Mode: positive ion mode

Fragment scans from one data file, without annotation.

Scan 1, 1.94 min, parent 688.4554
688.455,999

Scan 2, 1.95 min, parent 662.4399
662.440,999

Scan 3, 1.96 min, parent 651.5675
651.568,999

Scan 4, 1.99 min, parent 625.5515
625.551,999

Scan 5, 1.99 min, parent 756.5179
756.518,999

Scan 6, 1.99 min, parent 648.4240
648.424,999

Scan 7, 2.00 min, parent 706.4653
706.465,999

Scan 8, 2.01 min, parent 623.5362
623.536,999

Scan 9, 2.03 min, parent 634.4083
634.408,999

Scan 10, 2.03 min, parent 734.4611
734.461,999

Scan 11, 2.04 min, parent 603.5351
603.535,999

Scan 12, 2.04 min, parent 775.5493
775.549,999

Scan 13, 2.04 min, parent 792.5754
792.575,999

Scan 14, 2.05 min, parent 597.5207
597.521,999

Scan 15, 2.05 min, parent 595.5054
595.506,999

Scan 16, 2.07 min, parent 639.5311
639.531,999

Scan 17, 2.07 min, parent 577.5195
577.519,999

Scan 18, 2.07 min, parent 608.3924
608.392,999

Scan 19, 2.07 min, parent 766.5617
766.560,999

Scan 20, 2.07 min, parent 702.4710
702.471,999

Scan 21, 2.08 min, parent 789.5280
789.528,999

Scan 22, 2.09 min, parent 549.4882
549.488,999

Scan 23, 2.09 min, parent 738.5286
738.528,999

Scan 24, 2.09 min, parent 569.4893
569.489,999

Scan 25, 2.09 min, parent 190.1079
190.108,999  186.112,155

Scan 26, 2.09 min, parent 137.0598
137.060,999  129.102,125  124.087,229  124.076,171

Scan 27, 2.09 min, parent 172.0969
172.097,999  170.097,76

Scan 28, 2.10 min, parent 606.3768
606.377,999

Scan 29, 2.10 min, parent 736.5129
736.513,999  732.516,57

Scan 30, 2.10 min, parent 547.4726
547.473,999

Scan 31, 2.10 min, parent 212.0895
212.089,999

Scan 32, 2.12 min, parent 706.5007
706.502,999  702.506,62

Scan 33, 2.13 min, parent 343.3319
343.332,999

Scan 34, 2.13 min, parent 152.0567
152.057,999

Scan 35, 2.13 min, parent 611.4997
611.500,999

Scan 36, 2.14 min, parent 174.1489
174.149,999  171.149,42

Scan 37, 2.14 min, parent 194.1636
192.159,999

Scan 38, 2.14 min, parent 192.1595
192.159,999

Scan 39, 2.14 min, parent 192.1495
192.149,999

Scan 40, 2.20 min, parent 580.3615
580.361,999

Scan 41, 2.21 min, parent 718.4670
718.466,999

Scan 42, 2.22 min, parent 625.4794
625.479,999

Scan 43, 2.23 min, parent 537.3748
537.375,281  536.371,999

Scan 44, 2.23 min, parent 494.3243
494.324,999

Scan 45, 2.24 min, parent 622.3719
622.372,999

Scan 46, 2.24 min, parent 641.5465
641.547,999

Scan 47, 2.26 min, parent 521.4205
521.421,999

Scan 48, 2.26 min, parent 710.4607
710.461,999

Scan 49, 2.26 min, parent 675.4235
675.424,999

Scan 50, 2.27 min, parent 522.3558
522.356,999

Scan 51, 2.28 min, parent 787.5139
787.513,999

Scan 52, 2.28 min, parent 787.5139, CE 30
615.498,113  339.289,38  185.077,125  184.073,999  125.000,99  95.086,25  86.097,182  81.070,25  69.070,24  60.081,41

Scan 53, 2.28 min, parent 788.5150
788.515,542  787.514,999

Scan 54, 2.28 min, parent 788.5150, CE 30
616.501,191  339.289,35  186.078,47  185.077,139  184.073,999  125.000,100  95.086,36  86.097,163  69.070,29  60.081,40

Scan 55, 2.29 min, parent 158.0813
158.081,999

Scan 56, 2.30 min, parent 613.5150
613.515,999

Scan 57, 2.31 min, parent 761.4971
761.497,999

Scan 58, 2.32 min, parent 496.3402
496.340,999

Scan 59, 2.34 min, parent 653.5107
653.511,999

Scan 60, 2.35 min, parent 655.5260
655.526,999

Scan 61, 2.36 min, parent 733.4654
733.465,999

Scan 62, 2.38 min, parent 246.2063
246.206,999

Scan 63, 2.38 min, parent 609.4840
609.484,999

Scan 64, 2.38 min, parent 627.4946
627.495,999

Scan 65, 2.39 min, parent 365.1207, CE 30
365.120,999  357.128,27  282.706,29  274.197,32  167.038,27  164.137,26  134.830,27  110.995,27  109.999,27  58.058,29

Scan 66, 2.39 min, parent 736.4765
736.476,999

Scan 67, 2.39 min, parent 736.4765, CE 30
736.478,53  736.473,47  736.471,47  718.465,246  522.355,26  209.204,25  184.073,999  125.000,76  86.097,146  60.081,35

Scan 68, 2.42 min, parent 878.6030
878.603,999

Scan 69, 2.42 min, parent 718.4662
718.466,999

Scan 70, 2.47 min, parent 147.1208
147.121,78  146.118,999

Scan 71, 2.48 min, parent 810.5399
810.540,999

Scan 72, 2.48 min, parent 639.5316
639.531,999

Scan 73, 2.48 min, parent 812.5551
812.555,999

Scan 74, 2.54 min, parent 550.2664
550.266,999

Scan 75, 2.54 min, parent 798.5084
798.508,999

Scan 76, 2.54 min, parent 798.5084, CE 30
184.073,38  136.062,999

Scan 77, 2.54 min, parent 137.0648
137.065,999  133.061,266

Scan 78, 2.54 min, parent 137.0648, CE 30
119.035,889  110.035,999  94.040,664

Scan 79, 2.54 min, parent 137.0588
137.065,56  137.059,19  136.062,999

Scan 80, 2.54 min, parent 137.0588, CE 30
119.035,889  110.035,999  94.040,664

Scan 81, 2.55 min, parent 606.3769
606.377,999

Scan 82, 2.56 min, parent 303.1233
303.123,999

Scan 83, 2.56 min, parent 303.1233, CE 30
168.069,861  136.062,999  123.011,21

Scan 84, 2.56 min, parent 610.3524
610.351,999

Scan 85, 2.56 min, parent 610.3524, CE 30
566.604,23  369.287,21  366.027,22  355.069,57  282.279,36  282.035,21  239.095,33  184.073,44  136.062,999  91.058,42

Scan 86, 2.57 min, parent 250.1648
193.163,23  192.159,232  174.149,21  171.149,47  168.069,50  137.065,56  136.062,999

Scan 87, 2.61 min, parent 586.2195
586.220,999

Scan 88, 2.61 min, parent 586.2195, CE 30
136.062,999

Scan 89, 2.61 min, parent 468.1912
468.191,999

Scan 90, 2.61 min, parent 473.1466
473.147,999

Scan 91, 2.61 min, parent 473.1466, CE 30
473.146,999  417.083,82  409.177,71  409.174,136  368.936,19  266.979,34  205.023,39  200.931,20  187.795,19  59.061,32

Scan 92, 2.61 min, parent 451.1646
451.165,999

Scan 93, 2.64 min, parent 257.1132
257.113,999

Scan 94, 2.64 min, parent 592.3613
592.361,999

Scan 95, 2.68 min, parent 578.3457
578.346,999

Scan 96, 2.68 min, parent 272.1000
272.100,134  269.107,108  268.104,999

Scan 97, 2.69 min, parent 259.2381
259.238,999

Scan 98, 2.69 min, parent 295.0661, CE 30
203.255,24  168.069,44  159.028,999  151.915,21  135.881,21  133.065,34  128.071,70  126.937,21  86.061,20

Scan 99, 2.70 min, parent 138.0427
138.049,55  138.043,14  137.046,999

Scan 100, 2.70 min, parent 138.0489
138.049,55  138.043,14  137.046,999
